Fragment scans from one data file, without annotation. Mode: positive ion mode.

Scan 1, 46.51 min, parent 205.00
masses = [205.000]
heights = [100]
